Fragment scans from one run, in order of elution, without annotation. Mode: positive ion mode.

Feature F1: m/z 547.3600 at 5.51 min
371.2117	5
417.2015	7
431.2545	6
443.1884	6
470.3491	5
487.3300	51
488.4186	20
489.2940	8
503.0742	9
511.1935	4
529.3303	100
530.3763	76
538.2278	41
539.0455	5

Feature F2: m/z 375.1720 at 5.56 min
263.0476	47
319.1103	100
375.1735	61

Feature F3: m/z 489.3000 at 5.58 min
163.1452	3
191.0080	3
319.1071	6
320.1139	10
321.1158	8
375.1719	10
376.1761	67
377.1790	100
432.2373	4
433.1561	4
433.2421	19

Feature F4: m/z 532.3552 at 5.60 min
319.1100	4
375.1730	100
431.2355	85
487.2986	32

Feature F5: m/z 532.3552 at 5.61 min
375.1597	1
431.2149	25
487.2814	100
487.9603	3
515.3611	1

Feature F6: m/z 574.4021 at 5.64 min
385.4408	12
413.0467	13
487.2426	17
488.3506	15
497.4613	41
515.1100	16
524.6226	16
529.3462	16
530.4451	16
538.9037	12
539.5513	38
548.2798	23
556.4662	100
557.3254	84

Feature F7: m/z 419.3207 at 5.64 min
133.0843	5
134.0905	3
149.0791	2
150.0854	2
162.1108	22
163.1170	45
190.0837	6
191.0899	85
191.1124	2
192.0959	100
208.1163	4
209.1225	65
372.3098	4
373.3157	8

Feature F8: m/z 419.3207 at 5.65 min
133.1444	1
162.1154	3
163.1031	5
190.0873	2
191.0923	14
192.1065	13
208.2307	13
209.1400	100
372.3701	8
373.3665	10
400.3654	17
401.3510	26

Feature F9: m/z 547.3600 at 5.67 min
295.3372	4
331.1752	4
417.2550	6
431.4588	5
474.9808	16
475.9595	3
487.2238	76
488.3284	14
512.4342	5
528.5997	6
529.3618	32
530.4108	34
538.2625	100
538.9927	33

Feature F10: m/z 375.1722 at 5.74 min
263.0474	46
319.1100	100
375.1731	60

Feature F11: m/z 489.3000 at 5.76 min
91.1111	3
94.0728	2
174.8104	3
178.9945	3
220.0219	3
319.1072	6
320.1126	13
321.1169	12
375.1714	11
376.1767	58
377.1790	100
432.2381	6
433.2419	18
438.2780	3

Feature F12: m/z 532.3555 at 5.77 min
375.2621	1
431.2292	22
487.2805	100
515.3649	13

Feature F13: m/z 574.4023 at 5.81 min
183.1389	6
300.3328	6
402.8212	6
431.3733	10
488.4276	7
497.3727	11
514.6150	6
515.4717	11
525.1807	11
539.3838	20
548.4867	7
556.4429	100
557.3911	65
558.2607	5

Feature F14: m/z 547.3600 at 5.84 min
175.0848	1
353.3892	1
431.1412	2
475.1072	8
487.2494	15
488.4004	7
489.3222	2
503.1777	2
516.3661	1
529.3456	14
530.4457	14
538.1421	100
538.8822	22
539.7486	2

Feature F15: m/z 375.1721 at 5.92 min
263.0475	49
319.1101	100
320.1144	2
375.1732	63

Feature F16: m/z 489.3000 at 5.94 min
360.1188	1
375.2220	2
376.1789	7
377.1776	10
431.1930	4
432.2320	41
433.2022	100
434.0810	2
470.6834	3
471.3062	24
472.3181	44

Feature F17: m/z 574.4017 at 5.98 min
337.2625	23
363.3665	43
453.0023	21
481.2241	100
482.3886	27
487.4254	33
488.3446	46
518.3983	22
539.3438	35
540.2352	38
548.2088	60
556.4506	51
557.4456	70
574.4102	88

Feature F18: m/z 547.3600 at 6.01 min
267.2734	3
417.1202	5
431.1084	4
445.0593	3
475.3416	4
479.3603	5
487.2782	100
488.3107	22
489.3829	8
491.1703	3
529.2770	44
530.3505	43
538.1830	25
539.3600	3

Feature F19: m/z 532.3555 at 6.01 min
375.1853	1
431.2012	24
487.2422	100
515.3388	15

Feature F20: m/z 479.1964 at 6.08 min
163.0569	1
179.0619	2
193.0941	3
273.0253	1
339.1715	12
367.0870	4
369.1690	6
391.1447	3
401.1973	1
423.1184	100
423.9746	4
447.2231	29
449.2565	1
461.2330	1

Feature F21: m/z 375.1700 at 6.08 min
263.0474	26
319.1100	100
375.1730	94

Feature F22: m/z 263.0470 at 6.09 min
95.0815	3
109.0793	3
149.1597	4
161.1227	6
163.2134	4
189.2367	3
191.2129	3
203.1746	7
205.1523	4
217.1708	9
221.2829	5
235.1651	7
245.1993	100
246.1255	3

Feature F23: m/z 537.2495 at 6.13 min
281.0622	6
307.1682	5
407.2196	5
417.2825	6
437.0428	7
461.3427	5
477.2104	17
479.2100	100
503.9154	9
505.3266	5
519.1636	42
520.1118	21
528.1672	34
537.2498	48

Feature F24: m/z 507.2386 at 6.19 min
133.0858	69
149.8718	25
173.9513	48
195.0032	69
240.9359	49
246.0318	23
292.7593	23
313.2738	42
369.2997	77
375.1528	26
419.8933	25
424.9890	28
460.9457	28
488.9487	100

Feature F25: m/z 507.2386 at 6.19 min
195.0470	7
357.2238	3
369.4429	4
400.2038	18
406.6540	4
414.7879	100
419.3978	5
447.2188	22
448.2274	3
449.3679	19
471.2817	4
489.1812	36
490.3376	15
498.8918	16

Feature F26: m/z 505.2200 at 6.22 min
385.3087	1
393.2741	1
417.3028	1
445.2330	2
447.2313	3
449.1445	6
470.3205	2
487.4001	15
488.3350	100
496.2134	1

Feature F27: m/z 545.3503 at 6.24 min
385.2963	25
405.2378	18
457.2990	32
467.2103	35
485.2022	66
486.1755	21
487.2845	97
489.1859	27
509.5067	18
510.2188	20
513.2056	30
526.4948	18
527.2945	100
528.3729	77

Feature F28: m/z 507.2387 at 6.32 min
270.9657	27
307.0990	10
321.0526	13
379.3172	11
400.1635	22
408.1932	19
414.8747	38
433.2692	23
447.3559	20
449.2482	78
450.2689	12
465.3209	16
489.3738	100
498.8982	51

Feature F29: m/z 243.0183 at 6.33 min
83.0933	3
97.0526	4
117.1143	4
135.1221	1
147.0103	100
163.1146	3
165.0283	45
177.0359	2
210.9998	18
212.9935	18
225.1736	5

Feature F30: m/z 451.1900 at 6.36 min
117.0101	100
118.0134	31
119.0141	13
147.0210	40
148.0244	20
149.0255	16
149.0359	14
165.0313	19
179.0461	11
213.0094	11
243.0183	39
244.0222	34
245.0230	41
419.1656	19

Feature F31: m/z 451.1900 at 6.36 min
116.9806	3
147.1035	11
147.9890	5
149.0200	4
165.1032	4
212.9947	3
243.0051	100
243.9870	72
244.9926	80
363.1375	2
417.1927	3
418.2567	11
419.1794	47
433.3030	3

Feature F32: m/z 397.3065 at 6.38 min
207.0825	7
209.0515	15
267.1986	17
271.1686	25
309.2511	14
323.2116	9
333.3084	9
337.0832	32
339.2576	9
351.3559	20
353.0245	7
361.2589	13
379.2229	100
380.4060	7

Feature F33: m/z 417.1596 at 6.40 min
147.1037	4
159.0602	4
165.0721	3
211.0778	3
215.1695	14
223.0712	12
229.0033	15
271.2125	3
279.1339	38
305.0511	20
335.1924	27
361.1143	100
361.8037	4
387.1738	4

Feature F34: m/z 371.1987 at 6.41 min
101.0900	5
151.1423	2
158.9815	50
165.0124	9
211.0421	6
215.0432	100
271.1298	2
315.1127	6
353.2661	2
355.0262	4

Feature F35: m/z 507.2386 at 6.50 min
290.0745	3
369.3611	13
391.3958	2
406.3867	3
407.2694	2
415.1061	3
447.2300	10
449.2501	39
451.1026	3
460.5016	3
477.1858	6
489.2702	22
490.2943	8
498.9201	100

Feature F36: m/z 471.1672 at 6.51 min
353.2130	10
383.2381	8
409.2283	14
410.2477	11
411.1651	28
413.2434	9
425.4052	9
427.2423	11
429.3614	10
435.2965	19
452.5485	30
453.4022	100
454.3601	32
462.2455	54

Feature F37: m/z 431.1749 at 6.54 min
159.0593	5
185.1402	1
213.2435	2
215.1205	15
223.0402	3
241.1965	12
243.1136	5
271.1768	41
279.0586	15
319.0100	18
335.1711	100
353.1814	8
375.0824	93
413.2677	2

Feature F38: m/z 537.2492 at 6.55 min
437.0284	11
437.9979	6
477.3238	23
479.1640	100
491.4705	5
501.4599	6
504.2121	6
505.2600	10
509.3279	6
518.8759	11
519.5220	45
520.2763	25
528.1886	73
528.9819	24

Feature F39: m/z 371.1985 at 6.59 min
83.0590	6
101.0944	4
151.0840	2
158.9848	45
165.0681	7
210.9932	7
215.0498	100
259.2883	2
271.2169	3
283.3441	1
311.2063	1
315.0957	8
353.3150	7
355.1443	2

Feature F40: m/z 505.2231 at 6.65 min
275.0146	2
411.4560	2
417.1921	2
444.4520	2
445.3326	6
447.1940	6
449.1714	9
459.3597	2
461.2603	2
469.3683	4
487.3461	50
488.2974	100
496.8882	5
505.2218	26

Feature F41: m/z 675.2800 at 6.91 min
200.9894	5
331.0859	2
332.0893	2
333.0837	15
388.1519	3
389.1467	18
506.0997	3
507.0925	22
561.1595	3
562.1613	13
563.1556	100
618.2240	7
619.2183	67
675.2817	13

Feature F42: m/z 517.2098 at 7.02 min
311.0563	100
377.0816	4
385.0518	1
433.2401	2
457.3730	2
459.3100	2
461.1394	1
473.3474	1
485.2257	8
499.3365	16
500.3957	15

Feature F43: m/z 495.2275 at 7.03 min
211.1771	5
267.1506	100
285.1120	14
327.2769	3
385.2891	5
435.2115	8
437.2036	7
439.1591	5
449.1779	6
450.4396	3
459.1945	5
476.4084	5
477.3114	21
478.2500	3

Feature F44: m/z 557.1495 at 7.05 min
257.2381	1
301.2167	1
350.9829	14
371.2366	3
419.4217	4
525.1132	17
539.4470	100
540.4045	29

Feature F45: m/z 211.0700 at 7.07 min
111.1166	4
123.1462	8
137.1269	6
151.0860	18
153.1046	14
154.0981	5
161.0976	4
165.1102	15
169.0928	12
175.1844	7
179.0869	3
183.1623	9
193.1262	100
194.1485	6

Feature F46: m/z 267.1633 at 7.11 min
123.1539	12
169.1624	15
183.1202	8
193.0981	4
197.2491	5
203.1100	5
207.1495	6
209.1972	9
211.2201	8
221.1754	5
225.2643	9
231.2280	3
249.2289	38
267.1652	100

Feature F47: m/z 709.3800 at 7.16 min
481.1747	9
624.2507	7
633.4228	8
649.4418	32
650.4647	9
651.3374	21
665.2175	9
666.4031	17
667.4209	7
673.3051	8
677.4491	7
691.4318	51
692.3718	30
709.3832	100

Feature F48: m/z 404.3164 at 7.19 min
120.0699	17
166.0948	100
358.2771	9
386.2499	21
387.1676	4

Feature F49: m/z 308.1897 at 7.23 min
102.0589	9
129.0561	32
144.0849	3
171.0887	43
176.0970	73
218.1288	47
250.2465	3
267.1498	100
272.2361	11
273.1772	3
280.2180	4
285.1624	20
290.2399	72
291.2287	8

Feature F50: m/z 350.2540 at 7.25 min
115.0939	14
117.0732	3
133.1046	7
135.0839	4
143.0890	16
144.1206	2
171.1203	100
218.1575	7
350.2545	8

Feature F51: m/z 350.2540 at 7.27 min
115.0549	4
117.1341	1
143.1719	6
144.1163	6
171.1087	100
189.1798	2
218.1491	90
218.7701	3
315.2485	2
331.3516	1
332.2424	7
333.2322	4

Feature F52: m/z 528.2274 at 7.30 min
241.2205	45
271.1986	9
322.1314	20
377.0521	26
378.2122	78
387.3655	9
388.2230	42
433.1220	28
448.3238	36
468.3387	9
472.2109	100
509.7244	17
510.4563	85
511.4586	41

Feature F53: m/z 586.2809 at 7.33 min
361.2582	9
497.4697	2
501.2144	3
523.3200	2
525.0128	3
526.3531	4
528.2091	100
529.1607	3
550.5323	4
551.3573	3
567.3682	7
568.4211	24
569.3892	24
577.8837	7

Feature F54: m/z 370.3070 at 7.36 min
86.0980	10
90.0933	4
113.9988	2
132.0367	100
256.3209	1
281.3014	2
310.2964	2
311.2493	1
324.3113	21
352.3101	46
353.1957	3

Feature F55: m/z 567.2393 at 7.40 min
479.2153	3
493.2919	3
507.1206	10
508.1763	5
509.3765	11
523.1031	6
531.3044	3
537.0363	2
547.7260	3
548.5546	6
549.3307	19
550.2867	3
558.0063	100
558.9546	8

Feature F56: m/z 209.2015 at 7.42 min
113.1282	4
124.1609	5
135.1081	4
139.1422	30
149.0244	42
151.1579	7
152.1120	11
153.1058	10
163.0726	13
167.0760	37
173.0424	4
182.1622	41
191.0246	100
192.1890	12

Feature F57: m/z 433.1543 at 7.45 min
147.1420	2
159.0890	3
187.0948	2
193.0620	1
215.1821	12
223.0691	10
227.0233	2
245.0144	13
271.2448	6
279.1163	32
321.0648	34
335.2024	38
377.0992	100
415.3194	1

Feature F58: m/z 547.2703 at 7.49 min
371.3436	2
415.2026	3
459.4459	3
462.2402	3
467.2811	2
470.3691	3
473.3006	3
487.3692	11
489.2357	10
491.2983	100
503.4764	3
511.3998	4
529.3635	45
530.4634	39

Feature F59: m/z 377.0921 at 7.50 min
159.1119	2
195.0705	6
215.0986	8
223.0470	8
245.0434	2
279.0686	43
313.0980	1
320.9993	100
321.6530	3
359.2348	4

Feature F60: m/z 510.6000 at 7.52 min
133.0844	5
134.0907	5
162.1110	9
163.1172	45
164.1234	26
191.0901	34
192.0962	83
193.1023	29
209.1230	4
210.1291	100
211.1336	4
321.0300	3
322.0332	2
510.6030	6

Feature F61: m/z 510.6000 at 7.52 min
162.0942	4
163.0999	13
191.0579	17
192.0667	35
193.0639	14
209.1173	6
210.0893	100
211.0672	7
336.1451	8
454.0792	14
464.5569	36
490.5875	4
491.5951	38
492.5714	59

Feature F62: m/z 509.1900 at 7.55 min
191.0867	16
192.0492	16
209.1117	29
210.0826	28
215.0921	9
271.1573	23
279.0317	16
320.9750	9
335.1190	69
396.9757	18
453.0414	100
462.5601	11
490.5655	24
491.5331	35

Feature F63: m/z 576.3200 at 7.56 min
349.1366	59
491.2671	14
515.4837	20
516.3046	26
517.3603	14
518.4586	52
519.8965	28
531.8223	13
540.4341	23
541.3539	19
557.5396	55
558.4373	73
559.4708	100
567.7369	12

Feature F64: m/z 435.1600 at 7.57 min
215.0206	5
216.1177	5
244.9398	5
279.0935	7
280.1014	11
281.1039	11
321.0129	7
322.0380	11
323.0014	15
377.0474	10
378.1025	36
379.0963	51
417.2431	8
435.1654	100

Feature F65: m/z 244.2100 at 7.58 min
82.1058	7
83.1100	26
99.1200	5
147.0214	4
158.0630	3
163.0830	6
167.1275	19
169.1585	4
186.0755	4
198.1124	8
213.8339	7
216.2331	3
226.2029	100
227.1934	36

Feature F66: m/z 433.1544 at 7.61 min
147.1623	2
159.1228	4
187.0983	1
192.9670	1
215.1472	11
223.0232	9
227.1087	1
243.2178	1
244.9560	10
271.1666	7
279.0739	25
321.0213	26
335.1783	68
377.0535	100

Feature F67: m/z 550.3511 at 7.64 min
124.9867	2
184.0552	100
465.0587	1
490.4438	2
504.4179	1
505.6093	14
506.5805	5
532.3432	3
533.3779	2
541.6575	1

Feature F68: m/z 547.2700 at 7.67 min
237.1620	5
354.2852	5
417.2426	6
457.4254	4
470.4748	13
473.3221	7
487.1317	19
489.0815	12
491.3260	11
503.4901	10
511.2565	10
528.4863	9
529.4003	93
530.3771	100

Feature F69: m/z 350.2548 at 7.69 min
115.0938	14
117.0731	3
133.1045	8
135.0839	4
143.0889	16
144.1205	2
171.1202	100
218.1574	8
350.2544	9

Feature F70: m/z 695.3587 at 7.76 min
305.2213	4
593.6207	6
595.2740	4
637.4199	6
652.7680	6
654.3337	7
657.0342	9
658.7918	12
659.5132	16
660.4908	4
677.7411	4
678.5744	6
686.7561	100
687.6063	18

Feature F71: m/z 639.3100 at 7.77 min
337.0245	3
338.0285	3
339.0287	2
393.0877	5
394.0906	8
395.0924	7
470.1213	2
471.1245	3
525.1777	3
526.1843	15
527.1870	31
582.2474	26
583.2498	100
639.3132	14

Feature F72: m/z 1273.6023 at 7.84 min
249.7407	6
301.7168	6
337.0255	7
374.4253	6
469.1019	12
517.8414	6
525.1772	44
526.1561	6
569.1736	7
581.2438	100
637.3083	22
688.8792	6
909.4635	7
1257.8514	6

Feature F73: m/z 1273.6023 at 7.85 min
469.2415	2
525.1932	12
581.3078	38
637.3538	100
638.0859	2

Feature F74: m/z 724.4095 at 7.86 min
389.1891	17
482.1048	17
513.2224	11
594.3198	16
616.6055	12
624.5627	27
637.3604	47
638.4590	100
656.1843	11
664.6721	18
689.4302	13
702.7589	11
706.6461	55
707.5994	35

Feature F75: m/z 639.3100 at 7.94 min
337.0245	3
338.0282	4
339.0287	3
393.0871	5
394.0905	8
395.0921	7
470.1212	2
471.1225	3
525.1788	3
526.1849	14
527.1868	29
582.2473	23
583.2498	100
639.3134	16

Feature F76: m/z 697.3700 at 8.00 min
573.0568	2
625.9293	21
626.5314	2
637.3149	100
638.3087	9
639.5336	5
641.3350	2
658.5187	2
659.3057	9
660.5714	2
679.4828	5
680.4843	2
688.9973	14
697.3620	13

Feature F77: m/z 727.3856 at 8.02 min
132.8258	2
152.9807	2
218.1483	2
313.1191	8
369.1839	31
557.2071	16
613.2699	68
614.2771	4
655.9388	2
669.3329	100
670.3381	7
694.3243	2
697.6855	2
727.3875	5

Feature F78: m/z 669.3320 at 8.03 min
181.0266	19
227.0476	3
245.0946	8
283.1102	12
313.1210	31
369.1838	100
370.1869	10
383.1994	4
501.1460	4
557.2078	54
558.2111	7
613.2709	94
614.2756	15
669.3342	43

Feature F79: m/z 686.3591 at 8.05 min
226.0630	12
230.0946	22
241.0633	11
245.0944	22
255.2299	5
369.1808	5
386.2097	100
401.2097	75
457.1552	5
468.1448	6
569.4014	6
571.4059	18
613.2761	5
669.3322	6

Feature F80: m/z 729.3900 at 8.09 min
326.0594	5
369.1833	27
370.1868	26
371.1890	6
525.1632	5
557.2007	9
558.2122	17
559.2133	9
613.2695	21
614.2736	81
615.2749	35
669.3353	15
670.3360	100
671.3387	52

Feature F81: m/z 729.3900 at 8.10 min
669.4886	23
670.3564	100
671.3156	19

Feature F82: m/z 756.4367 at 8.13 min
341.8814	2
357.3138	2
364.1234	2
635.4092	4
656.4704	1
669.3683	100
670.1034	2
703.4685	1
724.9685	1
725.8453	1
747.4376	39
748.1704	10

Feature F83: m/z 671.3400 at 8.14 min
181.0266	26
283.1101	10
313.1209	25
314.1244	23
369.1839	67
370.1870	91
371.1896	28
557.2084	15
558.2118	57
559.2141	30
613.2701	12
614.2745	100
615.2769	64
671.3398	35

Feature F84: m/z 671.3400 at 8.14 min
369.2351	4
370.1972	5
371.1737	1
557.2050	2
558.1970	6
559.1914	3
613.5807	19
614.3328	100
615.1583	46
671.3331	3

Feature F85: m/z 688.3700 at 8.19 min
385.0972	5
470.0035	4
471.1585	7
503.1787	3
611.5870	3
628.4108	6
629.3211	19
630.3571	4
645.5053	4
649.8864	5
653.4554	5
670.6017	13
671.3680	100
679.6196	5

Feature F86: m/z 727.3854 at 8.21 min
117.0419	5
165.1773	5
203.1467	5
216.0166	5
354.8314	6
369.1844	27
557.2139	15
600.7961	6
613.2703	81
619.5641	7
669.3330	100
709.7974	5

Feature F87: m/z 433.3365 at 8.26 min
133.1085	5
134.0906	4
162.1110	19
163.0953	4
163.1171	65
164.1012	4
191.1122	9
192.0963	4
204.0995	5
205.1056	100
206.1117	94
223.1385	61
372.3098	6
373.3162	24

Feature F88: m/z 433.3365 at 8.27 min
133.1052	1
163.1128	2
166.1079	1
204.2319	2
205.1374	14
206.1154	12
223.1078	100
372.2623	5
373.3096	16
400.3443	23
401.2779	59
401.8786	2
414.3363	10
415.3376	16

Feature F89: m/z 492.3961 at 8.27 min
91.0833	12
122.1361	13
163.0159	26
163.8964	12
270.1353	14
319.6555	11
343.4234	14
433.2732	100
468.0247	16
489.9964	13

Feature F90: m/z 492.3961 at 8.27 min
123.0793	12
295.2393	9
407.2189	11
432.2177	16
433.3260	100
434.3111	46
447.3812	37
456.3314	12
457.3035	16
464.7000	22
473.4556	30
474.3506	53
475.3231	61
483.9038	9

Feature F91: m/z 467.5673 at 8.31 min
120.0566	18
121.0606	22
167.0962	100
168.0924	4
407.3293	1
448.6914	4
450.2624	2

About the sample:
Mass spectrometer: LTQ Velos ETD
Sample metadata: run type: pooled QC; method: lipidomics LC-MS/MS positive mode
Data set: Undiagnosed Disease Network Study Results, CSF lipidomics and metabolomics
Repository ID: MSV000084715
